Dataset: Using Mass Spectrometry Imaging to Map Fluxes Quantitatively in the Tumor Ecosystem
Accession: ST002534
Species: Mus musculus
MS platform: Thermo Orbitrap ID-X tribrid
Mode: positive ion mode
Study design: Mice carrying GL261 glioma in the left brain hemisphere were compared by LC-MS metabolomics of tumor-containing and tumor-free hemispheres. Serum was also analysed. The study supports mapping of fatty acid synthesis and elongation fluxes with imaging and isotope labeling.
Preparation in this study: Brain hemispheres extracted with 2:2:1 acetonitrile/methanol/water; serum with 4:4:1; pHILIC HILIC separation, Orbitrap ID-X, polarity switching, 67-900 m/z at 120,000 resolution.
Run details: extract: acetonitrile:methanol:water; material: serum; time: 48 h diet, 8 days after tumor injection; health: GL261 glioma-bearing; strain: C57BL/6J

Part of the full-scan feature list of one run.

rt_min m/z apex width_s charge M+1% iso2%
14.71 212.164 3.8e3 18 - - -
14.74 236.950 6.5e4 107 - - -
14.74 772.786 6.3e3 82 - - -
14.74 373.322 4.1e3 45 - - -
14.74 108.056 4.1e3 27 - - -
14.74 120.066 3.8e3 32 - - -
14.78 453.343 5.2e3 41 - - -
14.78 72.044 5.1e3 70 - - -
14.78 792.791 4.5e3 20 - - -
14.78 85.040 3.6e3 52 - - -
14.78 95.997 3.2e3 18 - - -
14.82 138.034 5.7e3 100 - - -
14.82 197.117 4.6e3 34 - - -
14.82 225.127 4.1e3 34 - - -
14.86 176.967 2.9e4 32 - - -
14.86 358.892 5.4e3 50 - - -
14.86 165.113 3.9e3 61 - - -
14.86 181.097 3.8e3 50 - - -
14.86 211.169 3.7e3 27 - - -
14.86 194.154 3.6e3 30 - - -
14.90 260.970 5.8e3 102 - - -
14.90 258.932 5.0e3 91 - - -
14.90 127.075 4.5e3 59 - - -
14.90 279.960 4.3e3 41 - - -
14.90 201.160 3.7e3 34 - - -
14.90 375.921 3.6e3 20 - - -
14.90 149.096 3.5e3 41 - - -
14.90 85.065 3.4e3 16 - - -
14.90 636.801 3.4e3 30 - - -
14.93 135.092 4.4e3 23 - - -
14.93 278.980 3.8e3 30 - - -
14.97 85.076 5.1e3 75 - - -
14.97 185.117 3.7e3 23 - - -
15.05 133.076 4.1e3 23 - - -
15.05 135.117 3.6e3 36 - - -
15.05 302.976 3.1e3 16 - - -
15.09 176.978 9.1e3 102 - - -
15.09 135.055 4.7e3 27 - - -
15.09 147.117 3.4e3 18 - - -
15.09 157.097 3.3e3 20 - - -
15.12 212.101 4.3e3 34 - - -
15.12 155.081 4.0e3 73 - - -
15.12 354.285 3.9e3 34 - - -
15.16 122.099 6.7e3 52 - - -
15.16 275.988 5.5e3 95 - - -
15.16 146.984 3.8e3 25 - - -
15.16 331.954 3.3e3 23 - - -
15.20 176.967 2.8e4 18 - - -
15.20 155.091 4.5e3 41 - - -
15.20 200.128 4.5e3 95 - - -
15.20 186.149 3.8e3 23 - - -
15.24 418.869 4.9e3 34 - - -
15.24 215.128 4.1e3 20 - - -
15.24 201.102 3.8e3 16 - - -
15.24 131.082 3.2e3 16 - - -
15.31 616.795 4.4e3 66 - - -
15.31 209.117 4.3e3 39 - - -
15.31 212.164 4.0e3 18 - - -
15.31 119.060 3.9e3 32 - - -
15.35 97.005 6.8e3 102 - - -
15.35 167.118 4.3e3 50 - - -
15.35 612.824 4.1e3 16 - - -
15.43 704.863 2.6e4 84 - - -
15.43 550.869 6.5e3 82 - - -
15.43 146.984 4.0e3 18 - - -
15.43 389.346 4.0e3 32 - - -
15.46 235.966 1.5e5 109 - - -
15.46 259.975 4.2e3 43 - - -
15.46 214.144 3.9e3 18 - - -
15.46 269.211 3.7e3 27 - - -
15.50 572.850 5.7e3 43 - - -
15.50 278.919 5.6e3 86 - - -
15.50 375.921 4.5e3 14 - - -
15.50 95.997 3.8e3 34 - - -
15.50 187.097 3.6e3 16 - - -
15.54 279.960 3.6e3 25 - - -
15.58 313.944 4.1e3 20 - - -
15.58 198.948 3.9e3 29 - - -
15.61 176.968 2.7e4 25 - - -
15.61 214.099 5.1e3 82 - - -
15.61 201.160 3.3e3 16 - - -
15.65 880.827 6.2e3 57 - - -
15.65 435.930 4.9e3 84 - - -
15.65 132.121 4.2e3 18 - - -
15.73 322.048 4.0e3 25 - - -
15.76 150.055 5.0e3 107 - - -
